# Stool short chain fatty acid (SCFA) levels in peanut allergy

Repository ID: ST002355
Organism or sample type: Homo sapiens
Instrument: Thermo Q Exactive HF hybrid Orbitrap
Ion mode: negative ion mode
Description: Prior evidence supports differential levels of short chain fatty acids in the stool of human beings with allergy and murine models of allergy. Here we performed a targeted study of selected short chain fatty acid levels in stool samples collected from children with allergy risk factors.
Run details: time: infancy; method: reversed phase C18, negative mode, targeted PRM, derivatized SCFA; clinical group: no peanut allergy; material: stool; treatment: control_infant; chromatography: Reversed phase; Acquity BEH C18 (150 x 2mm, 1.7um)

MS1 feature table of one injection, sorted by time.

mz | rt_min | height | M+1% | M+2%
180.930 | 8.38 | 9.2e3 | - | -
379.194 | 8.38 | 7.5e3 | - | -
272.955 | 8.38 | 6.4e3 | - | -
201.906 | 8.38 | 5.6e3 | - | -
290.874 | 8.38 | 5.4e3 | - | -
363.889 | 8.38 | 5.3e3 | - | -
355.894 | 8.38 | 4.8e3 | - | -
316.198 | 8.39 | 2.4e4 | - | -
182.921 | 8.39 | 1.2e4 | - | -
413.201 | 8.39 | 6.0e3 | - | -
444.892 | 8.39 | 4.9e3 | - | -
168.920 | 8.39 | 5.4e3 | - | -
301.031 | 8.40 | 5.6e3 | - | -
483.855 | 8.40 | 5.4e3 | - | -
188.907 | 8.40 | 4.9e3 | - | -
309.871 | 8.41 | 7.2e3 | - | -
259.156 | 8.41 | 6.3e3 | - | -
248.887 | 8.41 | 8.4e3 | - | -
338.100 | 8.41 | 2.7e4 | - | -
189.053 | 8.41 | 6.4e3 | - | -
229.072 | 8.41 | 4.9e3 | - | -
174.997 | 8.42 | 2.2e4 | - | -
235.991 | 8.42 | 1.4e4 | - | -
401.096 | 8.42 | 7.3e3 | - | -
365.890 | 8.43 | 7.7e3 | - | -
238.047 | 8.43 | 7.4e3 | - | -
185.006 | 8.43 | 6.6e3 | - | -
254.927 | 8.43 | 5.2e3 | - | -
220.913 | 8.43 | 4.8e3 | - | -
307.857 | 8.44 | 1.4e4 | - | -
185.081 | 8.44 | 1.2e4 | - | -
453.094 | 8.44 | 1.1e4 | - | -
480.113 | 8.44 | 9.7e3 | - | -
323.910 | 8.44 | 7.5e3 | - | -
170.870 | 8.44 | 6.7e3 | - | -
460.858 | 8.44 | 4.8e3 | - | -
485.105 | 8.44 | 8.8e3 | - | -
207.984 | 8.44 | 5.8e3 | - | -
280.939 | 8.44 | 5.4e3 | - | -
388.171 | 8.44 | 1.1e4 | - | -
222.984 | 8.44 | 6.4e3 | - | -
308.908 | 8.44 | 5.9e3 | - | -
182.921 | 8.45 | 1.2e4 | - | -
282.950 | 8.45 | 1.1e4 | - | -
194.987 | 8.45 | 8.1e3 | - | -
317.893 | 8.45 | 5.2e3 | - | -
265.911 | 8.46 | 6.4e3 | - | -
364.099 | 8.46 | 2.5e4 | - | -
354.896 | 8.46 | 6.2e3 | - | -
400.910 | 8.46 | 5.8e3 | - | -
468.898 | 8.46 | 5.6e3 | - | -
252.997 | 8.47 | 1.5e4 | - | -
321.943 | 8.47 | 7.3e3 | - | -
482.878 | 8.47 | 5.9e3 | - | -
396.990 | 8.47 | 5.1e3 | - | -
384.132 | 8.47 | 1.4e4 | - | -
204.966 | 8.47 | 1.1e4 | - | -
290.950 | 8.47 | 5.5e3 | - | -
436.075 | 8.47 | 5.3e3 | - | -
181.917 | 8.48 | 8.7e3 | - | -
352.079 | 8.48 | 7.3e3 | - | -
249.919 | 8.48 | 6.9e3 | - | -
287.913 | 8.48 | 6.1e3 | - | -
196.944 | 8.48 | 5.1e3 | - | -
339.101 | 8.48 | 5.0e3 | - | -
226.918 | 8.49 | 1.6e4 | - | -
339.909 | 8.49 | 7.3e3 | - | -
184.918 | 8.49 | 4.9e3 | - | -
351.901 | 8.49 | 8.4e3 | - | -
234.052 | 8.49 | 7.3e3 | - | -
280.094 | 8.49 | 6.2e3 | - | -
310.161 | 8.49 | 5.9e3 | - | -
356.831 | 8.50 | 1.0e4 | - | -
363.870 | 8.50 | 7.3e3 | - | -
168.923 | 8.50 | 6.9e3 | - | -
171.019 | 8.50 | 5.8e3 | - | -
182.921 | 8.50 | 9.8e3 | - | -
295.882 | 8.50 | 6.2e3 | - | -
363.889 | 8.50 | 5.1e3 | - | -
489.830 | 8.51 | 6.4e3 | - | -
323.939 | 8.51 | 6.1e3 | - | -
284.932 | 8.51 | 4.8e3 | - | -
174.914 | 8.52 | 1.7e4 | - | -
235.860 | 8.52 | 1.1e4 | - | -
199.899 | 8.52 | 9.6e3 | - | -
286.913 | 8.52 | 6.9e3 | - | -
204.937 | 8.52 | 6.7e3 | - | -
165.019 | 8.52 | 6.1e3 | - | -
242.876 | 8.52 | 5.7e3 | - | -
180.929 | 8.52 | 8.2e3 | - | -
226.900 | 8.52 | 6.2e3 | - | -
294.110 | 8.53 | 1.1e4 | - | -
424.819 | 8.53 | 8.8e3 | - | -
321.192 | 8.53 | 5.0e3 | - | -
481.878 | 8.54 | 6.2e3 | - | -
222.886 | 8.54 | 5.0e3 | - | -
317.893 | 8.54 | 5.0e3 | - | -
369.906 | 8.54 | 1.3e4 | - | -
410.813 | 8.54 | 5.2e3 | - | -
278.971 | 8.55 | 6.7e3 | - | -
